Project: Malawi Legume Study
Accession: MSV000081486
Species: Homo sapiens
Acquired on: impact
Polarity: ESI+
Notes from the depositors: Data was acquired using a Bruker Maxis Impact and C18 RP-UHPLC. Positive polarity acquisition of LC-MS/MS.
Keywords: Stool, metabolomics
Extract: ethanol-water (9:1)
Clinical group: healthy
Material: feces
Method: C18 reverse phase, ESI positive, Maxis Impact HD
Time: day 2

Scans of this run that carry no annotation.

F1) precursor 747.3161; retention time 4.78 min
"271.1380","487" "281.2183","426" "284.1098","450" "299.1356","10000" "300.0916","511" "300.1378","1313" "301.1508","572" "358.2727","438" "461.1863","6826" "462.1884","1350" "572.7504","438" "578.9976","511" "585.2681","3103" "586.2592","657" "635.1416","438" "644.3268","438" "648.7763","438" "658.6771","475" "742.0585","560" "745.5957","560" "745.6708","450" "747.3261","645"

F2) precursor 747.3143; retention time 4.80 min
"271.1384","699" "299.1375","10000" "300.1387","2185" "301.1439","459" "461.1865","5137" "462.1843","1697" "585.2607","1420" "586.2615","495" "747.3036","401"

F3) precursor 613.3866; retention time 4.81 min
"127.1116","511" "141.0172","804" "201.1613","511" "229.1894","507" "255.2040","536" "355.3341","528" "365.3164","2654" "366.3213","731" "383.3263","10000" "384.3289","3770" "385.3349","560" "401.3346","2371" "402.3434","519" "511.1892","507" "577.3656","1802" "578.3681","584" "595.3674","467"

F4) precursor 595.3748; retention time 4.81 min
"102.0676","1051" "127.1129","1322" "135.1159","695" "141.0159","932" "147.1147","1051" "166.0907","610" "175.1484","797" "177.1103","797" "215.1756","1237" "229.1927","814" "263.1470","610" "365.3167","1780" "366.2981","814" "383.3261","10000" "384.3219","2610" "385.3321","729" "389.8660","610" "401.3448","2288" "511.1974","881" "543.8599","610" "559.3749","610" "577.3597","1271"

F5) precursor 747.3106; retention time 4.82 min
"204.0850","515" "233.0735","410" "241.1279","1030" "282.1509","480" "299.0845","410" "299.1376","10000" "300.1414","867" "461.1888","2881" "462.1960","668" "585.2611","1171" "586.2664","843" "744.9114","468" "745.2929","562" "747.3208","867"

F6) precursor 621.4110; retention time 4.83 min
"204.9723","1487" "241.9417","934" "243.9370","1182" "245.9341","2155" "247.9331","1344" "254.9236","1011" "267.9386","1506" "269.9361","1725" "287.9432","1449" "289.9416","1621" "290.9237","762" "291.9354","811" "311.9441","848" "331.9485","1268" "332.9341","801" "393.9662","1382" "455.9837","877" "475.9871","1992" "477.9834","1659" "539.9984","3879" "557.9984","972" "621.4113","10000"

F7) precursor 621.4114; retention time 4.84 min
"133.0837","573" "232.9215","487" "243.9412","646" "245.9351","1188" "267.9365","542" "269.9344","1088" "274.9292","887" "287.9454","592" "309.9498","501" "331.9503","1461" "349.9624","605" "351.9738","560" "393.9659","1351" "413.9748","501" "415.9636","837" "455.9865","665" "475.9875","487" "477.9809","1033" "539.9984","1656" "540.9935","496" "558.0057","842" "621.4100","10000"

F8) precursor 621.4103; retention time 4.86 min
"243.9327","332" "245.9341","476" "247.9308","505" "266.9242","310" "269.9327","603" "270.9248","303" "274.9314","354" "287.9453","653" "290.9250","401" "331.9440","722" "333.9430","339" "349.9582","318" "351.9540","325" "393.9648","585" "413.9722","462" "415.9705","375" "455.9804","382" "475.9857","740" "477.9833","613" "539.9996","1509" "558.0057","328" "621.4088","10000"

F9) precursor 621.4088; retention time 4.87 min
"243.9392","435" "245.9368","779" "246.9185","592" "247.9305","454" "248.9135","409" "267.9366","397" "289.9374","367" "290.9281","393" "291.9356","432" "329.9558","405" "331.9488","703" "351.9640","458" "352.9425","451" "373.9667","359" "393.9648","546" "413.9744","657" "455.9738","558" "475.9875","470" "477.9910","619" "539.9951","1268" "558.0128","1054" "621.4106","10000"

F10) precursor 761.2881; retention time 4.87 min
"184.0748","698" "220.0201","656" "225.0996","698" "240.1265","1078" "267.0851","1078" "297.1220","1289" "299.1375","10000" "300.1405","2959" "322.0342","676" "341.9221","719" "366.0150","613" "373.0560","782" "450.1256","719" "475.1709","8457" "476.1752","2051" "660.0053","613" "688.0005","740" "701.7677","634" "703.9916","740" "745.2573","803" "759.2892","1606" "761.2933","1332"

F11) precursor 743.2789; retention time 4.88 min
"209.0998","1312" "227.1151","1719" "238.9198","1344" "241.1320","1250" "272.1398","1406" "281.1221","1907" "299.1026","1937" "299.1385","10000" "300.1363","2563" "429.1615","1594" "457.1631","2969" "458.1598","1594" "461.1875","1531" "480.8663","1312" "522.1859","1063" "525.9034","1469" "541.1866","1094" "639.8065","1312" "673.2281","1156" "719.5421","1156" "741.7352","1188" "743.2833","4751"

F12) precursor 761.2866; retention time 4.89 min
"184.0722","562" "224.1044","436" "277.0983","711" "299.1374","10000" "300.1446","883" "301.1479","493" "314.6681","424" "328.1744","459" "411.2168","504" "475.1642","9116" "476.1645","2053" "477.1836","424" "583.2478","757" "584.2658","493" "603.1752","504" "640.2726","504" "657.8235","436" "759.2939","848"

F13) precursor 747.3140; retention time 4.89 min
"299.1360","10000" "300.1409","2091" "461.1885","2496" "462.1867","1331" "585.2661","919" "586.2729","437"

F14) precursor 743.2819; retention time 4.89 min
"107.0291","423" "199.1224","567" "211.0913","619" "212.1263","598" "225.0983","515" "241.1349","959" "276.1364","505" "299.0984","732" "299.1381","10000" "300.1398","1691" "307.7718","598" "457.1533","1660" "461.1834","2764" "585.2568","443" "739.4841","412" "740.0162","505" "743.2862","1721"

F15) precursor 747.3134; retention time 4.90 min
"212.1039","502" "299.1361","10000" "300.1373","1860" "301.1406","1010" "457.1606","743" "461.1869","4709" "462.1876","1101" "463.1941","406" "585.2504","759" "747.3143","566"

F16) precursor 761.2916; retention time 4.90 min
"225.0989","469" "241.1306","1009" "299.1363","10000" "300.1405","953" "475.1122","429" "475.1650","6260" "476.1667","3145" "477.1660","405" "583.2834","413"

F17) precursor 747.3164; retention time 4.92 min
"241.1265","503" "271.1405","510" "299.1375","10000" "300.1389","1654" "461.1861","3081" "462.1910","1365" "585.2663","986" "744.6041","421" "745.2784","421"

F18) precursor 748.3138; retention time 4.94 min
"117.0864","624" "137.0567","817" "204.1112","710" "212.0332","667" "225.0995","774" "241.1293","2301" "298.8177","667" "299.1357","10000" "300.1392","4258" "343.1569","667" "377.3975","688" "443.1761","839" "451.1515","860" "461.1908","6299" "462.1818","1656" "484.7708","710" "675.9048","645" "744.5770","731" "744.7581","753" "744.9552","1420" "746.3203","774" "748.3090","817"

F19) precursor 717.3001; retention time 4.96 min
"134.0882","584" "201.8865","751" "240.1297","484" "259.1415","534" "262.9371","551" "290.9932","534" "299.1375","10000" "300.1347","968" "301.1447","818" "373.3708","551" "408.9961","651" "413.9879","518" "431.1800","2271" "432.1782","1520" "438.1442","501" "553.9315","518" "585.2643","1469" "586.2708","701" "600.3204","501" "656.0447","518" "658.0359","701" "715.0598","601"

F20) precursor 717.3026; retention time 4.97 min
"133.0853","410" "187.0349","464" "257.1254","508" "271.1387","562" "298.7059","508" "299.1361","10000" "300.1305","1026" "431.1287","464" "431.1732","3035" "432.1902","518" "433.1753","453" "585.2642","2495" "586.2657","572" "586.6700","508" "630.0315","443"

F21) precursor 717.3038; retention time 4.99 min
"97.0650","1180" "118.0017","708" "142.9359","944" "168.1119","751" "177.1137","773" "266.7347","751" "271.1415","1073" "292.2283","837" "299.1334","10000" "300.1434","2725" "375.2069","729" "415.0775","794" "431.1786","5322" "447.2621","729" "564.1054","815" "585.2617","1974" "586.2761","2361" "672.0144","751" "695.0219","858" "696.6002","794" "715.0597","708" "715.6302","729"

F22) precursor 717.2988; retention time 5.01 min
"159.1131","904" "226.1082","1123" "240.1225","1561" "260.1653","822" "299.1367","10000" "300.1404","3452" "334.1715","795" "362.0323","822" "362.1058","931" "409.0500","904" "419.9170","795" "430.1104","931" "431.1727","3342" "432.1830","1616" "444.2947","1041" "559.7949","850" "585.2623","876" "650.2396","822" "650.9102","1506" "672.9196","1151" "698.9970","822" "708.0602","850"

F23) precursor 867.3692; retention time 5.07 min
"157.0029","1058" "219.9277","1282" "242.9440","1218" "291.8708","1058" "313.1689","1025" "425.0206","1058" "438.1857","994" "445.5213","1186" "453.1604","10000" "454.1630","1859" "455.1629","1058" "513.1235","1186" "560.6081","1025" "653.9800","1250" "704.0189","994" "749.7457","930" "753.9586","930" "757.5821","1250" "761.2757","1058" "764.6298","961" "804.4976","1154" "822.7171","1122"

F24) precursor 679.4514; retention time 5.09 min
"86.0950","588" "151.0378","814" "177.0541","746" "177.1089","588" "217.1469","1041" "265.1608","701" "299.1321","837" "342.3229","611" "416.0081","611" "419.0316","588" "502.1227","634" "524.0085","724" "532.5610","746" "538.5192","634" "552.9712","679" "557.4003","746" "598.2911","611" "618.4055","769" "634.2501","814" "647.6641","724" "650.8846","634" "679.4539","10000"

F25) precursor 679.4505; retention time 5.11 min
"89.0585","575" "120.0811","292" "124.0820","283" "129.0976","310" "133.0886","420" "154.0170","265" "264.0905","374" "287.1411","265" "326.0880","319" "341.1703","310" "366.0843","402" "416.0360","383" "459.2893","283" "499.9929","383" "500.5981","265" "525.2881","301" "610.2374","365" "628.2718","392" "639.0312","374" "650.0812","420" "673.9893","328" "679.4510","10000"

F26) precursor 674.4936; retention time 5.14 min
"117.0940","3452" "149.0089","3333" "175.1301","7021" "177.1124","5596" "199.0912","4404" "233.1783","3333" "235.1806","4524" "262.9697","3928" "282.0266","4404" "290.0358","3572" "295.7779","4404" "299.1464","7144" "343.0959","3928" "439.8638","3691" "446.0370","3452" "499.3351","3333" "509.2802","4167" "530.7654","3333" "629.7944","5000" "635.0545","4048" "657.4871","4285" "674.4979","10000"

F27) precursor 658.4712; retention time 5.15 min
"95.0835","1013" "115.0760","785" "117.0912","10000" "124.0789","640" "133.0862","847" "135.1015","1405" "175.1320","4875" "209.1178","847" "233.1713","4917" "234.1767","2252" "279.8395","703" "291.2139","1074" "299.1357","1240" "303.9122","682" "346.1675","764" "349.2522","1033" "350.2548","682" "399.9946","744" "407.3058","1033" "410.9379","764" "412.6531","661" "574.8528","826"

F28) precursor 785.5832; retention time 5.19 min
"150.1392","641" "195.1391","431" "275.1982","431" "309.1235","513" "339.2643","525" "357.2251","454" "357.2762","10000" "358.2735","1853" "359.2873","769" "375.2882","2343" "505.8568","420" "512.3127","431" "576.1281","408" "783.2885","420"

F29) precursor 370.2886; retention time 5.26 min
"80.9504","759" "81.0700","791" "85.0278","1614" "122.0310","1076" "161.1297","759" "165.0930","981" "166.0849","854" "167.0006","886" "177.1655","1013" "194.9822","981" "217.0207","1013" "268.2599","2120" "269.2676","918" "284.1275","886" "306.0990","918" "307.1268","1044" "332.2260","886" "333.1881","886" "333.8780","886" "342.3453","886" "358.0156","1171" "370.2918","10000"

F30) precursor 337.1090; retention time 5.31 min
"99.9848","8295" "145.0987","6340" "173.0354","5856" "181.0669","4880" "187.0364","4880" "212.0736","5124" "213.9742","7560" "223.0188","7807" "231.0889","5856" "255.0296","5124" "266.9167","6096" "266.9996","6096" "267.0699","6584" "277.0022","6096" "280.9182","10000" "287.9879","6096" "291.1540","5856" "296.9380","8048" "297.0850","5368" "305.1137","7072" "325.0468","8048" "326.0398","7072"

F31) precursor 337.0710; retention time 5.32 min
"80.9444","2657" "121.0608","4051" "122.0235","3038" "150.9412","4305" "162.9185","2657" "162.9932","2657" "175.9905","4305" "189.0021","4178" "209.1135","2911" "210.0929","3038" "228.9780","3038" "237.0802","2405" "255.1601","4051" "274.8993","2532" "283.1512","3165" "295.1037","2784" "312.1185","2532" "315.1289","3165" "322.3314","2532" "332.0647","2532" "335.2208","3038" "337.0688","10000"

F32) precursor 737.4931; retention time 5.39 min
"80.0552","264" "177.2260","360" "198.9387","290" "214.1620","290" "278.9518","290" "285.2441","299" "306.2847","228" "319.9103","237" "340.2542","334" "342.1803","237" "402.7800","228" "404.0988","255" "409.7583","281" "410.1798","308" "416.0892","316" "538.7792","308" "645.2755","255" "670.9104","246" "675.0085","228" "714.5676","290" "717.9931","264" "737.4915","10000"

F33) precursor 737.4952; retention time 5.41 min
"184.0723","122" "226.9469","132" "296.8512","151" "497.4198","151" "500.8817","132" "506.2227","108" "554.1884","146" "555.3972","127" "588.5701","113" "603.3717","113" "607.0673","118" "610.5723","137" "643.2740","113" "654.0761","113" "674.0131","118" "681.8618","122" "690.9916","127" "691.9647","179" "708.4911","127" "734.5687","122" "735.4193","151" "737.4934","10000"

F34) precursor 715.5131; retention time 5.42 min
"83.0246","994" "115.0751","2881" "117.0891","3906" "159.1349","960" "175.1345","10000" "176.1340","1159" "233.1787","2318" "234.1733","1423" "291.2099","1556" "292.2112","1854" "340.0509","927" "349.2531","1523" "350.2614","1423" "423.1739","1027" "437.8953","1259" "440.7085","894" "455.1018","1027" "588.5926","960" "601.7654","927" "675.2547","1027" "687.9995","1722" "715.5039","1423"

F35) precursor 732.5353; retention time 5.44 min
"104.1161","7648" "120.0816","4900" "123.0804","5096" "184.0702","7256" "221.1443","10000" "291.2190","8233" "300.8965","6472" "308.0709","6077" "367.8912","7648" "391.2316","6077" "465.6698","6273" "508.9789","6864" "518.9863","5488" "541.7761","5096" "580.9005","5096" "609.7491","6665" "610.9901","5488" "661.9952","5096" "681.6091","5096" "729.8901","7256" "730.1888","5292" "732.5446","7841"

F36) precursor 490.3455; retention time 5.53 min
"116.0711","839" "161.0837","939" "187.0799","939" "229.9680","906" "238.9840","939" "243.0672","1074" "254.9828","872" "304.9064","906" "386.9898","939" "417.0790","839" "419.1745","1544" "420.8969","906" "428.1955","906" "437.1674","906" "447.1658","1006" "450.4687","973" "454.9781","1107" "456.9766","1241" "458.9702","1074" "478.2271","906" "487.2852","1812" "490.3445","10000"

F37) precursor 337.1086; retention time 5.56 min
"90.9712","6669" "141.0558","3859" "144.0019","6669" "159.0089","4561" "176.0694","4036" "186.8730","3508" "189.0183","3334" "191.0209","5088" "193.0785","3859" "196.8993","5967" "230.1356","4036" "237.1516","5439" "243.1338","7370" "263.1297","3508" "270.9811","3334" "278.2265","3508" "285.9471","4387" "293.1607","10000" "299.2249","5790" "302.0488","5088" "306.8632","3334" "319.1891","3508"

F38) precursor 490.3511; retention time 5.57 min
"82.0736","880" "85.0277","968" "89.0630","1115" "95.0827","792" "147.1195","1173" "195.0082","821" "199.0991","850" "275.1646","880" "295.0637","733" "337.8188","1115" "365.1572","792" "407.0665","880" "430.0711","792" "442.1543","1320" "442.9784","939" "443.1891","1349" "443.9381","733" "465.2120","850" "481.0466","850" "487.2921","850" "488.3161","1320" "490.3492","10000"

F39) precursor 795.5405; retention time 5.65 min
"109.1084","306" "133.0636","319" "189.0054","294" "209.1267","306" "235.7976","527" "297.0884","319" "320.8831","282" "342.9692","319" "384.9426","466" "488.8483","306" "538.1826","356" "560.2032","343" "597.0143","294" "598.2939","294" "658.7973","294" "662.7231","466" "679.0077","306" "712.9830","306" "736.0276","306" "741.5488","392" "752.3263","417" "795.5368","10000"

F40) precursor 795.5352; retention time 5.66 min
"80.9462","260" "206.0814","242" "245.0647","304" "314.0892","286" "363.0958","358" "388.2137","251" "403.0869","251" "407.4978","206" "459.1342","206" "612.5579","215" "621.4191","233" "637.0756","331" "697.4759","286" "710.0083","286" "724.9448","340" "728.9925","233" "732.1931","260" "747.0432","233" "754.9796","215" "767.2769","206" "783.1481","304" "795.5400","10000"

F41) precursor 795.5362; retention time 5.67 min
"158.9081","152" "230.9860","165" "239.0240","222" "265.1578","159" "269.2532","159" "294.8870","171" "355.1010","247" "389.2562","197" "557.7222","165" "606.2370","165" "615.0927","178" "618.4913","197" "627.5505","197" "710.9837","197" "730.2283","197" "731.8736","159" "754.4029","171" "791.2418","165" "791.5839","235" "792.5990","444" "793.0312","273" "795.5402","10000"

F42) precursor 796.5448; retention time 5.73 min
"162.1105","714" "189.0113","779" "222.9468","1201" "271.1835","974" "271.2383","844" "272.1721","1298" "283.2381","811" "289.1732","1104" "313.1195","844" "322.7560","1201" "331.0994","779" "343.1613","941" "352.8294","844" "367.3628","1298" "405.2449","811" "413.8069","1136" "551.1059","1071" "679.1629","747" "695.1411","747" "736.9370","941" "794.5543","747" "796.5404","10000"

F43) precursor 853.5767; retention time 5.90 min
"104.1069","609" "121.0832","609" "238.0197","582" "253.0307","714" "310.1006","847" "351.1725","662" "378.1729","926" "400.8117","688" "473.0569","820" "587.9898","688" "602.8157","847" "639.0093","609" "684.1218","555" "757.5624","688" "783.6321","635" "807.1580","635" "820.6264","1164" "830.0009","741" "849.8758","582" "850.6635","582" "851.4806","582" "853.5764","10000"

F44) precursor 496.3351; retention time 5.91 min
"124.9972","734" "184.0727","10000" "496.3365","4648"

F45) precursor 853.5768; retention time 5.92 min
"90.9424","359" "184.0746","621" "270.1513","331" "286.9882","359" "295.9935","428" "331.9082","345" "346.0301","455" "387.0676","441" "409.3102","386" "439.2557","317" "467.8210","372" "469.2575","510" "522.0941","414" "538.9975","386" "595.0473","317" "602.8669","400" "721.9691","331" "787.0984","386" "846.6064","428" "850.5899","372" "851.1064","359" "853.5755","10000"

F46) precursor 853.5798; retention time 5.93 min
"182.9946","266" "237.1522","266" "268.9572","288" "274.9348","266" "300.1725","266" "324.0359","266" "347.3443","266" "351.1102","288" "355.2216","277" "371.2198","266" "419.0647","310" "419.1238","277" "421.2531","410" "448.9939","266" "457.8794","333" "632.4838","277" "751.5932","454" "795.7584","333" "804.4213","344" "816.9781","322" "842.0189","355" "853.5750","10000"

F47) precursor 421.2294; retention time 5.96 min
"85.0271","286" "146.9821","774" "155.0179","215" "167.1418","156" "203.0496","221" "221.0547","689" "298.2766","208" "321.0872","176" "321.1404","1398" "337.2023","501" "338.2096","176" "339.1848","215" "351.1621","163" "355.2131","839" "357.1532","228" "370.1803","169" "402.4544","176" "407.0000","195" "410.2228","221" "419.1723","579" "419.2523","169" "421.2284","10000"

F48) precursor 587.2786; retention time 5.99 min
"180.1015","1476" "181.1033","453" "226.1044","421" "240.1220","461" "297.1201","695" "299.1371","10000" "300.1390","1350" "301.1520","4294" "302.1499","531" "464.2139","1678" "562.0142","453" "587.2846","1803"

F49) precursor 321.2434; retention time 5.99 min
"84.9575","4347" "97.1005","4347" "123.1152","4780" "127.1109","4780" "159.0059","5431" "188.0243","8474" "208.9068","4780" "221.9864","3912" "228.9472","4562" "252.0836","3476" "256.8536","5000" "263.2392","6517" "265.0269","5866" "269.1383","3476" "288.1212","6086" "299.1360","3476" "308.0610","5651" "319.1926","10000"

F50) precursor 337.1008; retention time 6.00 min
"123.0807","283" "147.1188","283" "151.1474","418" "194.0496","269" "214.8717","243" "254.2144","256" "273.0803","323" "301.1599","310" "315.0952","566" "317.0494","296" "318.0549","364" "319.1879","323" "335.1411","296" "335.1698","337" "335.2203","1428" "337.1025","10000"

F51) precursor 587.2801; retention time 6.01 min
"166.0907","467" "180.1027","1147" "181.1049","426" "240.1193","426" "271.1485","467" "298.1254","467" "299.1360","10000" "300.1401","1980" "301.1539","6226" "302.1465","792" "303.1682","457" "304.1579","426" "391.1918","528" "464.2171","863" "465.2112","569" "518.3237","416" "585.2908","447" "585.3456","467" "587.2856","1371"

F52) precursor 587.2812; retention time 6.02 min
"180.1002","1885" "239.1164","549" "240.1258","425" "297.1168","761" "299.1373","10000" "300.1386","867" "301.1541","4248" "302.1541","743" "303.1620","443" "464.2168","787"

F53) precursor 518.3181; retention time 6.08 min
"86.0922","1034" "96.0907","607" "104.1046","4202" "109.0901","674" "146.9832","1393" "172.1694","876" "183.9182","674" "184.0730","1259" "242.2787","2854" "246.9212","742" "262.2558","629" "271.1310","764" "285.0259","742" "287.0255","674" "313.2728","2786" "352.9046","674" "459.2464","6943" "460.2472","2068" "489.0365","742" "515.3307","1169" "515.8080","1393" "518.3171","10000"

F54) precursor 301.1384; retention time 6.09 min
"110.0698","1044" "180.8914","659" "190.9662","439" "203.1784","604" "222.1729","577" "224.2529","577" "242.2776","577" "271.0166","494" "298.1761","549" "301.1367","10000"

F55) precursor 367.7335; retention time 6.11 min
"85.0279","1012" "104.1074","1174" "125.0004","1012" "184.0726","1215" "198.9670","1215" "217.1026","1335" "256.9430","1335" "257.1425","3320" "268.1273","1215" "268.1508","972" "275.1497","10000" "277.1523","7812" "279.0508","972" "286.1667","1133" "293.1583","1053" "293.1819","1538" "303.0265","1012" "303.1419","1377" "304.1749","1215" "311.1697","1093" "316.1141","1295" "338.6631","1295"

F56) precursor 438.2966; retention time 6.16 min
"84.0835","893" "104.1074","587" "149.1266","765" "184.0767","510" "227.1682","791" "250.1297","944" "266.2818","4490" "267.2818","561" "268.1489","663" "285.2492","638" "285.2866","587" "299.2552","587" "319.1924","612" "325.0955","663" "326.1143","969" "364.2621","1071" "394.8169","536" "395.0072","688" "405.2220","510" "419.2583","714" "436.3054","791" "438.2936","10000"

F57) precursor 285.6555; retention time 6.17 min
"108.0893","3135" "135.0515","4031" "136.9265","3284" "137.9605","3433" "147.0301","4924" "148.0890","2837" "180.9611","4031" "184.0693","3135" "210.9633","7612" "226.0639","6118" "229.0388","2986" "240.9053","2986" "247.1407","4329" "249.1368","4478" "255.1327","4329" "264.1537","4031" "267.2024","2986" "269.2425","4626" "275.1241","6270" "275.1600","10000" "276.8712","5073" "277.1527","6270"

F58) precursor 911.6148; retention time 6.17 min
"126.0930","474" "156.9903","474" "172.1454","690" "181.0187","560" "313.2691","474" "332.9594","453" "379.0085","474" "381.0032","582" "410.1443","517" "518.3104","1121" "519.3167","582" "519.3700","496" "540.1069","603" "540.5918","625" "553.2824","474" "667.5614","776" "740.0111","453" "809.8926","668" "847.7355","517" "849.8562","453" "865.9648","539" "911.6165","10000"

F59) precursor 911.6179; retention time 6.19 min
"104.1053","1772" "119.0771","559" "223.0593","405" "232.9706","405" "281.0041","443" "297.0830","674" "300.1336","540" "331.0987","482" "399.1697","655" "425.2449","597" "495.2096","501" "496.3339","405" "518.3407","713" "519.2932","405" "532.1627","424" "568.6983","501" "611.7926","462" "762.3047","540" "823.5052","462" "863.0847","443" "888.6307","578" "911.6134","10000"

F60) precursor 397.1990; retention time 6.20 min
"83.0523","1842" "85.0270","7632" "86.0946","1842" "119.0845","10000" "120.0834","1710" "129.1019","1974" "143.0814","2172" "158.0423","2632" "199.0917","1842" "216.8407","1578" "242.2826","2106" "261.0199","1710" "263.0760","1776" "263.1273","3948" "268.0207","1710" "337.1772","1908" "337.2101","1644" "349.7512","2172" "375.6713","1644" "383.0685","1842" "383.2812","1644" "397.1960","5000"

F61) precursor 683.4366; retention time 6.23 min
"89.0612","1151" "104.1049","853" "136.1233","533" "140.9262","682" "144.0747","555" "177.0491","618" "186.0583","576" "232.1242","640" "272.0201","618" "278.1733","640" "282.2753","618" "337.3688","874" "464.9744","555" "515.3213","768" "554.6841","704" "555.3010","704" "560.0120","597" "568.3608","1024" "568.8597","576" "597.3315","1045" "623.4985","576" "683.4305","10000"

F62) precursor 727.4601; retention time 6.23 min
"125.0008","737" "138.0201","505" "153.0084","505" "173.0942","674" "174.9705","526" "181.0940","674" "199.0918","505" "240.0969","526" "259.1006","526" "264.8692","526" "283.1227","674" "303.1489","547" "313.2801","716" "331.1714","652" "396.9350","569" "423.8601","590" "596.0242","632" "613.2076","674" "641.3425","758" "694.2755","590" "725.8483","569" "727.4576","10000"

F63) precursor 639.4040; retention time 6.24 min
"89.0577","1212" "98.0961","334" "104.1031","311" "117.0889","456" "133.0860","423" "184.1065","289" "187.1086","278" "188.1007","356" "199.1225","389" "210.1130","578" "237.0641","289" "239.1535","367" "242.2842","690" "276.1229","311" "287.1407","345" "295.2053","300" "392.2400","378" "472.8559","300" "497.2355","534" "637.4062","434" "637.7715","456" "639.4020","10000"
